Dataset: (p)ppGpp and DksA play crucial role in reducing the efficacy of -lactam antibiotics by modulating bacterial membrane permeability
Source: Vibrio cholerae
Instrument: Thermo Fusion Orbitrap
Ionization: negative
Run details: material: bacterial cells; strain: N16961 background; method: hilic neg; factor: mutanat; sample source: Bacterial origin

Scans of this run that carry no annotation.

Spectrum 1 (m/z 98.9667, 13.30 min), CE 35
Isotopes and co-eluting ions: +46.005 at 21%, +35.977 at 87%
56.2068 24.8; 59.0134 38.5;
60.9927 100.0; 68.7082 28.1;
78.4360 27.4; 82.1470 27.9;
83.6099 25.0; 86.1199 25.5

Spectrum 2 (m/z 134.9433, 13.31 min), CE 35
59.0134 100.0; 79.9208 51.3

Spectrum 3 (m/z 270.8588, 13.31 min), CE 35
52.2464 48.6; 61.6079 47.5;
68.7703 51.6; 83.3392 51.4;
85.1936 55.1; 93.3012 48.7;
94.0436 48.4; 127.7659 53.6;
173.5431 100.0; 194.7930 62.1

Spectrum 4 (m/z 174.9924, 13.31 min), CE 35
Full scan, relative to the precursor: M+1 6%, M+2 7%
51.2097 19.4; 52.3969 15.7;
53.4857 16.4; 53.7211 16.1;
58.7854 20.7; 59.0135 100.0;
80.8666 14.8; 82.1178 16.6;
91.3871 15.2; 92.0135 19.8;
121.4110 16.3; 149.3701 14.4

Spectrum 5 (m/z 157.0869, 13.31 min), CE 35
59.0135 100.0

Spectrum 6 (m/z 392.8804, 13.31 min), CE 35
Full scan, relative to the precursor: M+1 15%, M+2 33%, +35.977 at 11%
54.9206 23.6; 59.0133 100.0;
80.0922 32.3; 88.0326 27.8;
97.0565 26.0; 156.9906 55.4;
245.1955 28.4; 382.7044 30.5

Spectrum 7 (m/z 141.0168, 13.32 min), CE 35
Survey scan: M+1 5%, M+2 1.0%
59.0135 100.0; 78.9184 1.8

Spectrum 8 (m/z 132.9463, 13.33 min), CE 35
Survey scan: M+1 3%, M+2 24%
59.0135 100.0; 63.9532 13.0;
71.0132 21.1; 75.0534 12.9

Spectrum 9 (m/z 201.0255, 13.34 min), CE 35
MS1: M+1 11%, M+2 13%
59.0135 100.0; 64.7824 9.0;
78.4393 8.1; 83.4375 8.3;
96.2947 8.5; 107.2741 8.6;
108.5676 9.0; 193.1958 8.4;
195.8784 7.8

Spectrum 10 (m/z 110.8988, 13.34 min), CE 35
57.9853 100.0; 59.0322 87.7;
72.9937 88.1; 75.9201 86.2

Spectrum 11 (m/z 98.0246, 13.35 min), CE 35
52.6985 80.6; 55.6563 98.5;
60.4667 95.1; 60.5994 98.8;
92.0335 100.0

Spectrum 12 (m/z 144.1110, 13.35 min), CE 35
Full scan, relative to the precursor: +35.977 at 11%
59.9358 66.2; 61.9878 99.5;
65.9798 62.9; 67.9088 63.6;
79.9338 66.2; 87.0697 67.2;
144.1102 100.0
